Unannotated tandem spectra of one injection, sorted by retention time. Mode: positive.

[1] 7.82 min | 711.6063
Masse 69.0455, Int. 100;
Masse 157.0151, Int. 4;
Masse 173.0098, Int. 27;
Masse 409.2981, Int. 3;
Masse 459.3236, Int. 53;
Masse 693.5961, Int. 2;
Masse 711.6056, Int. 95

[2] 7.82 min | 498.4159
Masse 137.0085, Int. 2;
Masse 153.0035, Int. 17;
Masse 155.0191, Int. 18;
Masse 171.0141, Int. 100;
Masse 194.0302, Int. 5;
Masse 221.1025, Int. 6;
Masse 223.1182, Int. 13;
Masse 236.1497, Int. 4;
Masse 239.1131, Int. 34;
Masse 246.1345, Int. 2;
Masse 262.1292, Int. 2;
Masse 391.3060, Int. 18;
Masse 407.3013, Int. 3;
Masse 475.4001, Int. 29

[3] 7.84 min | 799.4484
Masse 184.0732, Int. 11;
Masse 337.1264, Int. 12;
Masse 355.1358, Int. 32;
Masse 357.1142, Int. 20;
Masse 397.1476, Int. 45;
Masse 413.1420, Int. 15;
Masse 457.1685, Int. 82;
Masse 485.1624, Int. 36;
Masse 529.1900, Int. 34;
Masse 641.3207, Int. 11;
Masse 665.3538, Int. 17;
Masse 725.3727, Int. 100;
Masse 739.4030, Int. 10;
Masse 799.4416, Int. 68

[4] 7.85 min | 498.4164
Masse 137.0087, Int. 2;
Masse 153.0035, Int. 17;
Masse 155.0191, Int. 18;
Masse 171.0140, Int. 100;
Masse 194.0301, Int. 4;
Masse 221.1025, Int. 8;
Masse 223.1181, Int. 20;
Masse 239.1130, Int. 50;
Masse 262.1289, Int. 3;
Masse 391.3060, Int. 32;
Masse 407.3007, Int. 5;
Masse 424.9510, Int. 2;
Masse 457.3896, Int. 5;
Masse 475.4000, Int. 76

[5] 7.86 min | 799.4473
Masse 69.0455, Int. 9;
Masse 184.0738, Int. 20;
Masse 355.1357, Int. 15;
Masse 357.1156, Int. 15;
Masse 397.1454, Int. 31;
Masse 457.1674, Int. 48;
Masse 485.1647, Int. 16;
Masse 529.1874, Int. 25;
Masse 665.3575, Int. 24;
Masse 697.3400, Int. 34;
Masse 711.3615, Int. 13;
Masse 725.3713, Int. 100;
Masse 781.4298, Int. 9;
Masse 799.4380, Int. 79

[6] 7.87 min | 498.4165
Masse 153.0035, Int. 19;
Masse 155.0191, Int. 18;
Masse 171.0140, Int. 100;
Masse 194.0301, Int. 5;
Masse 221.1024, Int. 8;
Masse 223.1181, Int. 21;
Masse 239.1130, Int. 50;
Masse 262.1293, Int. 3;
Masse 391.3060, Int. 34;
Masse 407.3007, Int. 4;
Masse 424.9515, Int. 4;
Masse 457.3891, Int. 5;
Masse 470.9931, Int. 3;
Masse 475.4000, Int. 76

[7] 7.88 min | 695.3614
Masse 83.0499, Int. 7;
Masse 165.0548, Int. 7;
Masse 281.0997, Int. 13;
Masse 379.2245, Int. 69;
Masse 385.1113, Int. 25;
Masse 396.2278, Int. 12;
Masse 411.1257, Int. 29;
Masse 435.2859, Int. 10;
Masse 453.2975, Int. 10;
Masse 483.2370, Int. 8;
Masse 501.2450, Int. 8;
Masse 561.2649, Int. 14;
Masse 621.2884, Int. 100;
Masse 695.3526, Int. 37

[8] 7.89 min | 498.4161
Masse 137.0084, Int. 3;
Masse 153.0035, Int. 17;
Masse 155.0191, Int. 17;
Masse 171.0140, Int. 100;
Masse 194.0303, Int. 4;
Masse 221.1023, Int. 7;
Masse 223.1181, Int. 14;
Masse 239.1130, Int. 35;
Masse 391.3058, Int. 20;
Masse 407.3000, Int. 3;
Masse 457.3906, Int. 2;
Masse 475.4000, Int. 33;
Masse 498.4231, Int. 2

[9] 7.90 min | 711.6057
Masse 69.0455, Int. 100;
Masse 157.0147, Int. 3;
Masse 173.0099, Int. 30;
Masse 409.2966, Int. 3;
Masse 459.3233, Int. 48;
Masse 711.6056, Int. 89

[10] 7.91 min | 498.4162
Masse 137.0085, Int. 3;
Masse 153.0035, Int. 16;
Masse 155.0191, Int. 17;
Masse 171.0141, Int. 100;
Masse 194.0302, Int. 4;
Masse 221.1023, Int. 7;
Masse 223.1182, Int. 14;
Masse 239.1130, Int. 38;
Masse 262.1292, Int. 2;
Masse 391.3060, Int. 21;
Masse 407.3010, Int. 3;
Masse 457.3893, Int. 2;
Masse 475.4002, Int. 32

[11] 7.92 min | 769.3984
Masse 69.0456, Int. 5;
Masse 269.0999, Int. 7;
Masse 475.2671, Int. 6;
Masse 511.2163, Int. 11;
Masse 535.2887, Int. 26;
Masse 567.2811, Int. 6;
Masse 575.2835, Int. 10;
Masse 581.2953, Int. 8;
Masse 595.3093, Int. 100;
Masse 611.3010, Int. 13;
Masse 635.3035, Int. 18;
Masse 695.3252, Int. 41;
Masse 709.3770, Int. 6;
Masse 769.3954, Int. 31

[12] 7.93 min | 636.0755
Masse 100.1124, Int. 19;
Masse 177.0883, Int. 19;
Masse 179.1037, Int. 5;
Masse 207.0994, Int. 8;
Masse 223.1306, Int. 13;
Masse 224.1334, Int. 5;
Masse 253.1407, Int. 9;
Masse 335.2205, Int. 9;
Masse 387.2892, Int. 6;
Masse 498.9332, Int. 100;
Masse 512.9487, Int. 37;
Masse 530.9548, Int. 7;
Masse 554.9966, Int. 17;
Masse 558.9916, Int. 7

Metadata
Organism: Betula papyrifera
Acquired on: Orbitrap Fusion
Study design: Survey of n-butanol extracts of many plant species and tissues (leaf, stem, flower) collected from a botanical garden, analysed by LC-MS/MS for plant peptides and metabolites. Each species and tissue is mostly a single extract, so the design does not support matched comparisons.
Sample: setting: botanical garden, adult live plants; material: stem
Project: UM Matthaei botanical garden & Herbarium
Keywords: Plant peptides
Accession: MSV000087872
